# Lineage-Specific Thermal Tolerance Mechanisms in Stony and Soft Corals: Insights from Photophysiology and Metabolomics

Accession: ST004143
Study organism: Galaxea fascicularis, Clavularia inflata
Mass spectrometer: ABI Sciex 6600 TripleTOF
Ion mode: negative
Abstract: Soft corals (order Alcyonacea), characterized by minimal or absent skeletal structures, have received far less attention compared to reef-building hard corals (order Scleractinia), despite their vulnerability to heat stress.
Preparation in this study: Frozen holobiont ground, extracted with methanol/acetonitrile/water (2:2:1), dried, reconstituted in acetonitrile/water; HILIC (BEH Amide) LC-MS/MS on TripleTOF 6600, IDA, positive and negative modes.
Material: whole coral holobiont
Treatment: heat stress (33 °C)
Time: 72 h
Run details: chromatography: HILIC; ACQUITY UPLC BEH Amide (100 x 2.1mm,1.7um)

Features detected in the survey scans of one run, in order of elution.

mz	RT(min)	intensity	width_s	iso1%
116.025	7.35	2.5e6	5	-
463.012	7.35	5.6e5	66	-
99.020	7.37	9.0e6	8	-
112.015	7.37	3.2e6	8	-
113.036	7.37	2.0e6	13	-
365.032	7.37	1.3e6	103	-
103.015	7.39	1.9e6	8	-
82.041	7.40	4.6e6	4	-
79.030	7.40	4.4e6	11	-
82.030	7.42	2.8e6	6	-
124.052	7.45	2.2e6	7	-
93.029	7.47	1.2e6	33	-
99.020	7.49	9.2e6	7	-
91.030	7.49	6.9e6	6	-
531.005	7.49	6.5e5	75	-
103.015	7.50	1.9e6	5	-
117.929	7.50	1.5e6	48	-
118.041	7.50	1.1e6	23	-
91.030	7.55	6.9e6	6	-
106.041	7.55	6.3e6	28	-
87.020	7.55	4.6e6	6	-
82.041	7.55	4.5e6	8	-
112.015	7.55	3.2e6	6	-
124.052	7.55	2.2e6	4	-
110.036	7.59	4.6e6	37	-
82.041	7.60	4.8e6	13	-
112.015	7.60	3.1e6	5	-
103.015	7.60	1.9e6	5	-
75.009	7.60	1.6e6	9	-
113.036	7.61	1.8e6	7	-
613.008	7.62	5.7e5	72	-
124.052	7.63	2.0e6	3	-
91.030	7.66	6.9e6	4	-
124.052	7.66	2.3e6	6	-
87.020	7.70	4.5e6	5	-
117.929	7.70	1.3e6	19	-
103.015	7.71	1.9e6	7	-
79.030	7.73	4.5e6	13	-
141.017	7.74	5.0e6	25	-
82.030	7.74	3.1e6	7	6
116.025	7.75	2.7e6	3	-
91.030	7.80	7.4e6	6	-
106.041	7.80	5.8e6	25	-
116.025	7.80	2.7e6	17	-
99.020	7.83	9.5e6	5	-
93.009	7.83	4.7e6	63	-
112.015	7.84	3.0e6	7	-
103.015	7.86	2.0e6	10	-
82.030	7.88	2.8e6	13	-
301.027	7.90	7.5e5	164	-
126.970	7.91	2.1e6	4	-
113.036	7.92	2.0e6	26	-
79.030	7.93	4.0e6	6	-
119.036	7.93	9.7e5	37	-
82.041	7.96	4.9e6	15	-
122.036	7.96	1.5e6	3	-
523.021	7.98	7.3e5	110	-
184.010	7.99	5.8e6	178	-
108.020	7.99	2.6e6	3	-
441.018	7.99	9.6e5	162	-
126.971	8.00	2.1e6	9	-
124.052	8.00	2.1e6	3	-
185.010	8.02	7.9e5	140	-
283.029	8.04	2.1e6	178	-
90.010	8.04	1.6e6	24	-
218.006	8.04	1.1e6	179	-
99.020	8.05	9.0e6	15	-
124.052	8.05	2.1e6	3	-
122.036	8.05	1.4e6	11	-
374.992	8.05	9.3e5	162	-
112.015	8.06	3.0e6	6	-
103.015	8.06	2.0e6	8	-
79.030	8.09	3.3e6	5	-
606.991	8.09	8.1e5	77	-
591.013	8.09	4.9e5	58	-
75.009	8.10	1.9e6	28	-
91.030	8.12	5.7e6	4	-
359.015	8.13	3.0e6	154	-
112.015	8.13	3.0e6	9	-
108.020	8.13	2.5e6	14	-
344.039	8.13	8.6e5	122	-
425.040	8.13	7.0e5	144	-
507.044	8.13	5.2e5	102	-
99.020	8.14	9.1e6	4	-
82.041	8.14	4.4e6	4	-
124.052	8.14	1.9e6	7	-
238.870	8.14	8.2e5	10	-
242.873	8.16	4.8e5	8	-
186.008	8.17	8.1e5	175	-
195.906	8.20	5.7e6	108	11
106.041	8.20	5.0e6	6	-
117.929	8.20	2.2e6	25	8
114.934	8.20	1.1e6	22	-
118.927	8.20	6.7e5	19	-
343.037	8.21	2.5e6	124	-
192.911	8.21	2.0e6	102	-
196.904	8.21	1.8e6	107	-
122.036	8.21	1.3e6	10	-
94.981	8.21	7.9e5	93	-
236.953	8.21	4.8e5	26	-
176.895	8.22	5.2e5	15	-
103.015	8.23	2.0e6	12	-
126.970	8.23	1.8e6	6	7
82.041	8.24	4.6e6	6	-
110.036	8.24	4.2e6	5	-
361.011	8.24	5.1e5	79	-
99.020	8.26	8.8e6	12	-
110.036	8.27	4.4e6	6	-
82.030	8.29	2.6e6	6	-
112.015	8.32	3.0e6	7	-
345.034	8.32	7.2e5	122	-
126.971	8.33	1.7e6	7	-
82.041	8.34	4.7e6	15	-
141.017	8.34	4.5e6	36	-
82.030	8.37	2.6e6	3	-
115.051	8.37	2.4e6	21	6
103.015	8.37	2.0e6	3	-
113.036	8.39	1.9e6	21	-
124.052	8.39	1.9e6	11	-
100.004	8.39	1.8e6	9	-
360.017	8.39	7.1e5	150	-
112.015	8.42	2.8e6	4	-
103.015	8.43	1.8e6	5	-
117.929	8.43	1.4e6	4	-
82.030	8.47	2.5e6	7	-
100.004	8.48	1.8e6	7	-
108.020	8.50	2.2e6	17	-
103.015	8.50	2.1e6	5	-
90.010	8.50	1.2e6	19	-
1014.385	8.50	5.1e5	2	-
112.015	8.52	2.8e6	4	6
124.052	8.52	1.8e6	6	-
113.036	8.52	1.8e6	7	-
1067.890	8.53	7.7e5	3	104
99.020	8.55	8.7e6	5	-
127.015	8.56	9.3e5	33	-
116.929	8.57	9.3e6	5	-
818.262	8.59	1.6e6	3	60
165.019	8.59	1.5e6	174	-
82.041	8.60	4.6e6	7	-
115.052	8.60	2.3e6	6	-
100.004	8.60	1.8e6	9	-
124.052	8.60	1.7e6	4	11
110.036	8.61	4.3e6	14	-
899.289	8.61	1.4e6	3	60
117.929	8.61	1.0e6	5	-
103.015	8.62	1.8e6	4	-
112.015	8.63	2.9e6	11	-
96.970	8.63	1.4e6	19	-
91.030	8.64	3.9e6	4	-
113.036	8.64	1.6e6	5	-
116.929	8.67	9.4e6	7	-
122.036	8.68	1.1e6	9	-
203.023	8.70	4.0e6	176	-
82.030	8.70	2.3e6	3	-
260.963	8.70	6.2e5	68	-
82.041	8.71	4.5e6	4	-
108.020	8.71	2.0e6	13	-
103.015	8.71	1.9e6	6	-
114.020	8.72	1.5e6	21	-
196.011	8.72	4.7e5	96	-
110.036	8.73	3.9e6	7	-
178.960	8.78	5.3e5	65	-
117.929	8.80	1.3e6	10	-
103.015	8.81	1.9e6	3	-
124.052	8.81	1.6e6	3	-
99.020	8.83	8.5e6	13	-
96.970	8.83	1.8e6	13	-
78.959	8.83	1.3e6	78	-
82.030	8.85	2.2e6	9	-
100.004	8.85	1.9e6	9	-
116.929	8.87	8.8e6	4	-
103.015	8.87	1.8e6	5	-
124.052	8.87	1.6e6	7	-
82.041	8.90	4.9e6	9	-
110.036	8.90	4.0e6	9	-
112.015	8.91	2.6e6	13	-
82.030	8.91	2.1e6	7	-
122.036	8.91	9.6e5	8	-
338.893	8.92	1.8e6	70	17
116.929	8.93	8.8e6	5	-
103.015	8.94	1.9e6	4	-
86.008	8.94	1.2e6	51	-
99.020	8.95	8.2e6	5	-
106.041	8.95	3.5e6	14	-
108.020	8.95	1.9e6	7	-
95.025	8.95	1.3e6	5	-
141.017	8.96	3.8e6	9	-
90.010	8.96	8.3e5	11	-
82.041	8.97	4.9e6	9	-
93.009	8.97	2.4e6	15	-
72.009	8.97	7.1e5	195	-
258.927	9.00	6.8e5	70	-
100.004	9.01	2.1e6	13	-
95.025	9.02	1.2e6	11	-
99.020	9.03	8.0e6	5	-
112.015	9.03	2.8e6	8	-
103.015	9.03	2.0e6	3	-
94.981	9.03	1.1e6	26	-
110.036	9.04	3.9e6	9	-
